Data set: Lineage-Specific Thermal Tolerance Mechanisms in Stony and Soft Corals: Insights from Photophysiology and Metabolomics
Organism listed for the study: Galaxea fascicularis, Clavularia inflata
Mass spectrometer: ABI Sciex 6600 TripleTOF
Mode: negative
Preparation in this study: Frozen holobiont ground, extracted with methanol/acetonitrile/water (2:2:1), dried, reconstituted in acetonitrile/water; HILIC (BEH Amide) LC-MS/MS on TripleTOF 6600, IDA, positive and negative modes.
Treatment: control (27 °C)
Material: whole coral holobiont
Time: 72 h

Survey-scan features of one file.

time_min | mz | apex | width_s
4.91 | 260.077 | 1.1e6 | 17
4.91 | 528.260 | 9.8e5 | 5
4.91 | 242.067 | 8.2e5 | 17
4.91 | 210.054 | 7.9e5 | 5
4.91 | 165.041 | 7.1e5 | 13
4.92 | 194.059 | 3.8e6 | 5
4.92 | 175.025 | 2.2e6 | 19
4.92 | 399.162 | 2.2e6 | 7
4.92 | 120.009 | 1.9e6 | 5
4.92 | 212.068 | 1.2e6 | 4
4.92 | 284.078 | 1.2e6 | 5
4.92 | 166.051 | 9.6e5 | 5
4.92 | 156.067 | 9.2e5 | 5
4.92 | 290.115 | 8.9e5 | 7
4.94 | 245.114 | 9.0e6 | 3
4.94 | 91.030 | 7.3e6 | 6
4.94 | 82.041 | 4.2e6 | 59
4.94 | 89.015 | 2.4e6 | 74
4.94 | 195.045 | 1.8e6 | 4
4.94 | 225.045 | 6.5e5 | 9
4.95 | 192.051 | 3.1e6 | 5
4.95 | 82.030 | 3.0e6 | 60
4.95 | 75.009 | 2.8e6 | 73
4.95 | 233.114 | 1.5e6 | 3
4.95 | 96.045 | 7.7e5 | 17
4.95 | 557.152 | 6.0e5 | 3
4.95 | 481.166 | 5.9e5 | 4
4.96 | 90.010 | 2.7e6 | 74
4.96 | 458.083 | 8.5e5 | 5
4.96 | 382.097 | 8.0e5 | 5
4.97 | 211.098 | 8.1e6 | 4
4.97 | 167.108 | 6.2e6 | 4
4.97 | 87.020 | 5.2e6 | 9
4.97 | 442.106 | 9.9e5 | 5
4.97 | 299.006 | 8.8e5 | 23
4.97 | 215.129 | 7.7e5 | 3
4.98 | 144.067 | 1.2e7 | 2
4.98 | 156.030 | 8.2e5 | 11
4.98 | 239.079 | 5.8e5 | 3
4.99 | 367.105 | 6.3e6 | 8
4.99 | 191.067 | 1.6e6 | 10
4.99 | 366.109 | 1.6e6 | 8
4.99 | 138.020 | 1.4e6 | 4
4.99 | 103.004 | 1.4e6 | 21
4.99 | 184.062 | 1.3e6 | 5
4.99 | 126.020 | 9.9e5 | 19
4.99 | 111.009 | 8.9e5 | 5
5.00 | 174.041 | 2.5e6 | 10
5.00 | 130.051 | 2.0e6 | 17
5.00 | 142.051 | 1.5e6 | 18
5.00 | 303.156 | 9.9e5 | 5
5.00 | 164.035 | 7.4e5 | 21
5.00 | 216.052 | 5.8e5 | 24
5.01 | 91.030 | 7.3e6 | 3
5.01 | 286.078 | 3.4e6 | 5
5.01 | 176.057 | 2.7e6 | 3
5.01 | 101.024 | 2.4e6 | 9
5.01 | 198.045 | 2.0e6 | 3
5.01 | 302.056 | 1.8e6 | 5
5.01 | 163.025 | 1.5e6 | 19
5.01 | 136.991 | 1.3e6 | 3
5.01 | 161.046 | 1.2e6 | 19
5.01 | 243.992 | 1.1e6 | 9
5.01 | 444.068 | 1.1e6 | 6
5.01 | 324.130 | 9.8e5 | 5
5.01 | 80.965 | 6.7e5 | 4
5.01 | 79.957 | 6.2e5 | 5
5.02 | 667.140 | 7.0e6 | 3
5.02 | 325.098 | 1.3e6 | 3
5.02 | 179.056 | 1.2e6 | 8
5.02 | 116.072 | 8.1e5 | 9
5.02 | 428.090 | 5.8e5 | 7
5.04 | 294.120 | 9.3e6 | 4
5.04 | 330.096 | 2.5e6 | 4
5.04 | 191.020 | 1.1e6 | 20
5.04 | 357.115 | 1.1e6 | 3
5.04 | 332.093 | 9.0e5 | 3
5.04 | 482.169 | 8.3e5 | 4
5.04 | 96.960 | 7.6e5 | 3
5.04 | 440.146 | 7.4e5 | 3
5.04 | 398.167 | 6.9e5 | 4
5.04 | 180.981 | 6.8e5 | 3
5.05 | 253.093 | 1.1e7 | 4
5.05 | 441.142 | 3.1e6 | 3
5.05 | 289.070 | 1.2e6 | 7
5.05 | 113.024 | 1.2e6 | 15
5.05 | 313.114 | 1.2e6 | 4
5.07 | 301.177 | 2.4e6 | 5
5.07 | 227.140 | 1.2e6 | 5
5.08 | 91.030 | 7.0e6 | 11
5.09 | 195.811 | 1.2e7 | 5
5.09 | 162.041 | 2.6e6 | 5
5.09 | 114.020 | 1.7e6 | 185
5.10 | 199.805 | 7.3e6 | 5
5.10 | 224.033 | 5.6e6 | 3
5.10 | 134.895 | 2.7e6 | 3
5.10 | 215.033 | 2.5e6 | 9
5.10 | 205.000 | 2.4e6 | 39
5.10 | 160.842 | 2.1e6 | 3
5.10 | 162.839 | 1.9e6 | 4
5.10 | 201.802 | 1.7e6 | 4
5.10 | 240.028 | 1.6e6 | 3
5.10 | 192.959 | 1.2e6 | 3
5.10 | 133.992 | 1.1e6 | 3
5.10 | 217.030 | 9.7e5 | 3
5.10 | 177.982 | 9.1e5 | 3
5.10 | 193.816 | 8.3e5 | 4
5.10 | 164.836 | 7.6e5 | 4
5.10 | 196.038 | 6.2e5 | 4
5.10 | 80.917 | 5.7e5 | 3
5.11 | 419.156 | 1.1e6 | 3
5.11 | 99.009 | 8.2e5 | 3
5.11 | 158.094 | 7.7e5 | 3
5.12 | 374.992 | 1.3e6 | 23
5.12 | 236.068 | 7.3e5 | 5
5.12 | 479.108 | 6.1e5 | 3
5.13 | 244.094 | 6.0e5 | 3
5.15 | 102.056 | 8.8e5 | 4
5.16 | 181.072 | 1.3e6 | 7
5.17 | 127.051 | 5.5e6 | 3
5.17 | 314.121 | 3.0e6 | 4
5.17 | 157.098 | 2.8e6 | 5
5.17 | 367.207 | 2.4e6 | 3
5.17 | 254.112 | 2.4e6 | 5
5.17 | 330.098 | 2.2e6 | 4
5.17 | 427.216 | 1.2e6 | 3
5.17 | 99.009 | 1.0e6 | 5
5.17 | 472.110 | 1.0e6 | 4
5.17 | 209.042 | 9.0e5 | 4
5.17 | 105.019 | 8.3e5 | 19
5.17 | 143.083 | 8.0e5 | 4
5.17 | 396.124 | 6.9e5 | 5
5.17 | 304.034 | 6.6e5 | 3
5.17 | 456.132 | 5.8e5 | 4
5.18 | 315.039 | 9.6e5 | 5
5.19 | 182.032 | 1.1e6 | 3
5.20 | 331.071 | 5.0e6 | 3
5.20 | 168.981 | 7.6e5 | 3
5.20 | 259.013 | 5.9e5 | 3
5.22 | 236.990 | 1.1e6 | 26
5.22 | 441.018 | 6.3e5 | 8
5.23 | 359.015 | 2.9e6 | 23
5.23 | 172.958 | 1.5e6 | 15
5.24 | 199.098 | 9.0e5 | 4
5.24 | 341.999 | 5.9e5 | 16
5.26 | 116.929 | 6.2e6 | 8
5.26 | 194.906 | 5.2e6 | 5
5.26 | 159.041 | 3.2e6 | 5
5.26 | 343.037 | 1.5e6 | 21
5.26 | 141.031 | 1.4e6 | 5
5.26 | 195.906 | 7.9e5 | 5
5.27 | 154.966 | 1.5e6 | 4
5.28 | 144.030 | 3.0e6 | 3
5.29 | 283.029 | 1.5e6 | 25
5.29 | 325.089 | 6.3e5 | 3
5.30 | 222.044 | 1.7e6 | 3
5.30 | 183.078 | 1.3e6 | 3
5.30 | 225.088 | 8.1e5 | 4
5.31 | 256.094 | 1.0e7 | 3
5.31 | 228.088 | 1.1e6 | 4
5.31 | 102.020 | 1.0e6 | 4
5.31 | 204.051 | 8.4e5 | 4
5.31 | 212.104 | 7.4e5 | 3
5.31 | 193.986 | 6.4e5 | 3
5.32 | 407.000 | 3.0e6 | 4
5.32 | 265.094 | 2.8e6 | 3
5.32 | 229.108 | 2.1e6 | 3
5.32 | 217.083 | 1.0e6 | 3
5.32 | 220.046 | 6.0e5 | 10
5.33 | 122.976 | 3.3e6 | 3
5.33 | 311.122 | 1.4e6 | 7
5.33 | 268.094 | 7.1e5 | 3
5.33 | 396.127 | 6.8e5 | 6
5.34 | 295.119 | 1.0e7 | 4
5.34 | 226.057 | 7.2e6 | 13
5.34 | 311.110 | 5.5e6 | 5
5.34 | 251.129 | 5.5e6 | 4
5.34 | 398.167 | 5.1e6 | 4
5.34 | 243.992 | 4.4e6 | 9
5.34 | 242.035 | 3.3e6 | 10
5.34 | 101.024 | 2.2e6 | 11
5.34 | 515.179 | 1.7e6 | 3
5.34 | 231.099 | 1.7e6 | 3
5.34 | 99.009 | 1.2e6 | 12
5.34 | 72.993 | 1.1e6 | 50
5.34 | 393.100 | 1.0e6 | 8
5.34 | 500.134 | 7.9e5 | 7
5.34 | 415.095 | 7.5e5 | 8
5.34 | 145.064 | 7.2e5 | 5
5.34 | 166.048 | 6.5e5 | 8
5.34 | 203.067 | 6.3e5 | 7
5.36 | 289.070 | 4.1e6 | 4
5.36 | 242.044 | 2.7e6 | 3
5.36 | 145.014 | 2.5e6 | 9
5.36 | 308.060 | 9.5e5 | 12
5.36 | 316.088 | 9.2e5 | 4
5.36 | 327.087 | 8.7e5 | 6
5.36 | 387.109 | 7.2e5 | 6
5.36 | 296.099 | 6.9e5 | 4
5.36 | 469.113 | 6.5e5 | 5
